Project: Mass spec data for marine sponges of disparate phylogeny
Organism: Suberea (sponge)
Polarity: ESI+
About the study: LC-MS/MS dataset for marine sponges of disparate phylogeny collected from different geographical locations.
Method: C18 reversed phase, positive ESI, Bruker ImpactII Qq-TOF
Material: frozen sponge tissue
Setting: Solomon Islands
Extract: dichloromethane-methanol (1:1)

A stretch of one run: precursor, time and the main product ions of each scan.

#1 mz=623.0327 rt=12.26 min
393.9700: 331
455.9865: 242
475.9933: 324
477.9890: 339
540.0067: 778
558.0159: 358
620.2320: 385
621.2283: 656
623.0308: 999

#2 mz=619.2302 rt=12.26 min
86.0977: 156
323.9427: 112
331.9544: 114
393.9707: 184
475.9951: 172
477.9891: 239
540.0061: 474
558.0166: 196
617.2276: 400
619.2267: 999

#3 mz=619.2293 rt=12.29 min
86.0971: 168
393.9708: 214
455.9866: 223
475.9936: 180
477.9888: 299
540.0057: 628
558.0167: 234
617.2301: 537
619.2288: 999

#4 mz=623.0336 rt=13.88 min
331.9543: 185
393.9704: 279
413.9781: 195
455.9893: 280
475.9946: 241
477.9895: 346
540.0059: 809
558.0182: 311
623.0330: 999

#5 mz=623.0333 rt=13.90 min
393.9713: 355
413.9784: 179
455.9869: 234
475.9946: 246
477.9909: 338
540.0067: 878
558.0152: 269
623.0324: 999

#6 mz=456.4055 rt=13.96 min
85.0290: 439
456.4047: 999

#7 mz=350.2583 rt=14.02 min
95.0866: 162
131.0020: 191
231.1429: 127
239.2376: 825
240.2407: 155
313.2737: 999
314.2770: 226
331.2851: 300
350.2593: 889

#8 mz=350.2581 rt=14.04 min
95.0864: 172
131.0020: 185
239.2376: 692
313.2750: 967
331.2847: 290
350.2579: 999

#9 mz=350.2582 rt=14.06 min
95.0865: 295
131.0022: 221
239.2373: 702
313.2740: 999
314.2788: 279
331.2852: 228
350.2586: 917

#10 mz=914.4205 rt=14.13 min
210.1856: 999
211.1896: 151
224.2016: 125
282.2796: 294
283.2838: 49
324.2670: 54
633.1490: 62
635.1475: 39
912.4230: 131
914.4199: 310

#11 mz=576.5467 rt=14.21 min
110.0719: 98
224.2012: 847
225.2051: 126
294.8794: 68
308.2953: 67
322.3108: 221
336.3264: 82
421.3680: 120
574.5312: 97
576.5466: 999

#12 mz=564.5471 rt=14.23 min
104.1076: 158
184.0738: 325
212.2012: 753
213.2051: 91
226.2163: 95
322.3108: 427
323.3141: 106
336.3274: 65
562.5307: 158
564.5459: 999

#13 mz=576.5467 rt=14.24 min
110.0723: 76
112.0763: 74
224.2014: 911
225.2045: 143
294.8796: 48
322.3112: 186
336.3262: 85
421.3678: 126
574.5306: 62
576.5463: 999

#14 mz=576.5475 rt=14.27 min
110.0722: 52
112.0764: 64
224.2012: 959
225.2046: 145
294.8787: 64
322.3117: 129
336.3267: 75
421.3679: 126
574.5316: 57
576.5460: 999

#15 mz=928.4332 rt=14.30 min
210.1858: 54
212.2008: 999
213.2045: 139
294.2802: 247
295.2815: 76
635.1591: 54
926.4365: 127
928.4352: 276

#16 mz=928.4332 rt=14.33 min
184.1696: 74
210.1850: 76
212.2009: 999
213.2040: 140
224.2010: 207
236.2009: 96
294.2795: 235
295.2819: 67
926.4349: 217
928.4329: 346

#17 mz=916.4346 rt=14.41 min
210.1859: 56
212.2009: 999
213.2045: 130
282.2791: 252
283.2819: 47
326.2808: 37
633.1641: 31
635.1620: 57
914.4343: 166
916.4332: 319

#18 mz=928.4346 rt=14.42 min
212.2011: 310
213.2055: 46
224.2012: 999
225.2051: 125
282.2798: 229
283.2827: 46
294.2802: 63
647.1630: 40
926.4344: 189
928.4348: 386

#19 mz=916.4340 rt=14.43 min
210.1857: 62
212.2012: 999
213.2048: 128
282.2797: 248
283.2821: 56
326.2807: 52
633.1623: 35
635.1629: 58
914.4341: 156
916.4338: 288

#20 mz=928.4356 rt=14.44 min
212.2008: 283
224.2011: 999
225.2044: 134
282.2792: 214
283.2823: 57
294.2803: 74
338.2808: 43
647.1639: 56
926.4336: 211
928.4337: 398

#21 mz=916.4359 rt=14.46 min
210.1863: 78
212.2013: 999
213.2047: 142
282.2797: 238
283.2820: 46
326.2807: 53
635.1644: 61
637.1613: 29
914.4354: 161
916.4344: 266

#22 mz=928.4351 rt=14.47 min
212.2014: 147
224.2014: 999
225.2046: 174
282.2797: 239
283.2827: 59
294.2779: 37
338.2807: 41
647.1617: 50
926.4357: 165
928.4346: 389

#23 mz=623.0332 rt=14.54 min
393.9714: 273
413.9772: 157
415.9748: 159
455.9874: 247
475.9937: 266
477.9898: 305
540.0069: 761
558.0159: 228
623.0325: 999

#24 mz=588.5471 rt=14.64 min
208.1692: 50
236.2013: 586
237.2038: 79
238.2162: 107
250.2169: 80
322.3107: 582
323.3146: 140
336.3250: 66
435.3834: 125
588.5466: 999

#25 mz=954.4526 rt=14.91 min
210.1855: 999
211.1888: 125
212.2000: 65
224.2011: 153
322.3112: 249
323.3157: 60
324.2654: 55
633.1502: 59
952.4518: 137
954.4520: 345

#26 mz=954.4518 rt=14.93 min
210.1858: 999
211.1886: 108
212.2007: 52
224.2018: 112
322.3109: 280
323.3148: 51
324.2656: 54
633.1490: 48
952.4526: 139
954.4510: 303

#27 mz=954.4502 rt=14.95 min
210.1856: 999
211.1889: 121
224.2007: 85
308.2962: 34
322.3116: 265
323.3147: 61
324.2642: 74
633.1476: 54
952.4523: 133
954.4506: 277

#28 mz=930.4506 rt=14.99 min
210.1853: 69
212.2013: 999
213.2040: 128
226.2182: 61
296.2950: 270
326.2805: 45
633.1650: 34
635.1636: 54
928.4495: 133
930.4483: 337

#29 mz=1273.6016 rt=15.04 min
525.1797: 25
581.2428: 398
582.2469: 122
583.2485: 21
637.3054: 999
638.3089: 343
639.3135: 72
1273.5991: 105

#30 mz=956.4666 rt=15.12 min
210.1857: 112
212.2009: 999
213.2039: 130
322.3108: 284
323.3144: 63
326.2804: 47
635.1619: 55
637.1607: 40
954.4645: 181
956.4644: 324

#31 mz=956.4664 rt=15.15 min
210.1860: 67
212.2011: 999
213.2045: 127
322.3104: 244
323.3134: 50
326.2813: 48
633.1632: 35
635.1627: 71
954.4658: 160
956.4648: 295

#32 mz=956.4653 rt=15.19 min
204.0874: 35
210.1859: 83
212.2010: 999
213.2049: 130
322.3103: 250
323.3129: 57
326.2800: 54
635.1631: 72
954.4627: 172
956.4636: 305

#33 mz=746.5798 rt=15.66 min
168.0781: 27
184.0732: 999
185.0771: 60
267.2681: 34
341.3044: 37
383.3029: 39
566.4299: 116
566.9305: 89
567.4292: 71
567.9276: 40

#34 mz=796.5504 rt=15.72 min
125.0003: 28
150.0681: 36
168.0785: 999
169.0815: 30
184.0736: 975
185.0765: 46
464.3135: 30
780.5536: 85
781.5557: 31
796.5483: 149

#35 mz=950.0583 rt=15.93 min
278.8837: 135
294.2792: 999
376.9494: 419
378.9472: 470
613.1634: 639
614.1662: 151
615.1615: 797
617.1614: 149
640.1735: 153
642.1732: 177

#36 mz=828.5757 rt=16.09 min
168.0783: 158
184.0730: 999
185.0761: 52
204.0863: 79
810.5649: 55
811.5651: 30
828.5725: 119

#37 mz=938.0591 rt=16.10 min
282.2787: 999
283.2820: 117
376.9491: 406
378.9471: 445
601.1628: 559
602.1665: 136
603.1608: 632
605.1588: 115
628.1740: 144
630.1721: 179

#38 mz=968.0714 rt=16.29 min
308.2945: 999
309.2981: 191
376.9494: 280
378.9471: 607
380.9453: 226
627.1785: 364
629.1766: 786
630.1801: 225
631.1748: 358
656.1874: 200

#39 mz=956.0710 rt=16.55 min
278.8841: 208
296.2950: 885
297.2982: 190
376.9499: 272
378.9477: 625
380.9461: 221
615.1790: 440
617.1770: 999
618.1807: 295
619.1757: 428

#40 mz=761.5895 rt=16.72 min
126.0551: 182
138.0549: 285
144.0654: 78
168.0654: 170
184.0730: 477
186.0761: 216
204.0863: 999
205.0898: 89
558.5089: 175
559.5116: 59

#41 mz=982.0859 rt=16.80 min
278.8836: 203
322.3105: 999
323.3137: 222
376.9497: 320
378.9478: 699
380.9459: 265
641.1953: 480
643.1935: 986
644.1974: 289
645.1922: 426

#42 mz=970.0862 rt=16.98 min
310.3105: 999
311.3136: 207
376.9498: 282
378.9476: 629
380.9457: 243
629.1949: 384
631.1927: 792
632.1958: 236
633.1915: 355
658.2042: 213

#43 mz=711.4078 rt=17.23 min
184.0740: 40
489.2827: 43
693.3972: 94
694.4026: 40
711.4073: 999

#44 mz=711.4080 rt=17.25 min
168.0782: 45
184.0732: 91
489.2830: 47
693.3962: 124
694.4019: 47
711.4078: 999

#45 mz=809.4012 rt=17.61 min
86.0971: 78
168.0780: 63
184.0729: 531
321.9446: 49
323.9406: 132
325.9381: 59
381.0005: 57
486.4656: 93
807.4025: 460
809.4001: 999

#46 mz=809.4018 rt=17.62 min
86.0969: 103
168.0776: 81
184.0726: 445
321.9432: 89
323.9416: 154
325.9389: 58
380.9983: 63
486.4674: 112
807.4025: 481
809.4005: 999

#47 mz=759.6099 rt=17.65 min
126.0549: 219
138.0548: 384
146.9814: 148
168.0653: 197
184.0729: 518
186.0757: 220
204.0862: 999
556.5294: 321
557.5333: 115
756.5515: 111

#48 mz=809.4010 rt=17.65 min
86.0967: 84
168.0780: 150
184.0731: 451
321.9437: 143
323.9418: 248
325.9397: 118
380.9987: 99
486.4670: 200
807.4026: 433
809.4014: 999

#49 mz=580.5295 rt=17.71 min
85.0286: 507
144.1027: 54
578.4547: 75
580.5303: 999

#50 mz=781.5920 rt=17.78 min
168.0784: 72
184.0729: 305
352.9658: 52
781.5906: 999

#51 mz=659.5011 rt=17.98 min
236.1494: 134
263.1253: 999
264.1286: 131
428.3354: 30
446.3479: 183
447.3506: 60
656.5450: 223
657.4697: 36
657.5487: 114
659.5003: 579

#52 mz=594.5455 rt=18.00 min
85.0287: 670
144.1015: 54
594.5457: 999

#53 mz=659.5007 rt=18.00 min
236.1495: 83
263.1252: 999
264.1284: 146
265.1312: 21
428.3361: 24
446.3481: 102
447.3519: 39
656.5468: 122
657.5476: 68
659.5001: 566

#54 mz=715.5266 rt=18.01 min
168.0792: 46
184.0730: 188
321.1671: 999
322.1705: 164
715.5264: 455

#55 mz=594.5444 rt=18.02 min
85.0286: 614
144.1020: 51
594.5444: 999

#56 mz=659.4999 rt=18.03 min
236.1498: 44
263.1248: 999
264.1286: 140
428.3379: 18
446.3480: 51
447.3522: 25
656.5447: 63
657.5499: 39
659.5001: 569

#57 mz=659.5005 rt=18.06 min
236.1485: 19
245.1132: 16
263.1248: 999
264.1276: 135
446.3467: 32
656.5449: 38
657.5496: 21
659.4996: 525

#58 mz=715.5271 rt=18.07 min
168.0784: 46
184.0729: 148
321.1664: 999
322.1698: 163
715.5253: 491

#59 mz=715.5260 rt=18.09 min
168.0776: 43
184.0728: 127
321.1666: 999
322.1709: 173
715.5261: 595

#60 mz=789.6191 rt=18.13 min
126.0548: 220
138.0546: 390
144.0650: 99
168.0653: 202
184.0729: 194
186.0755: 229
204.0860: 999
205.0894: 95
586.5396: 144
587.5443: 57
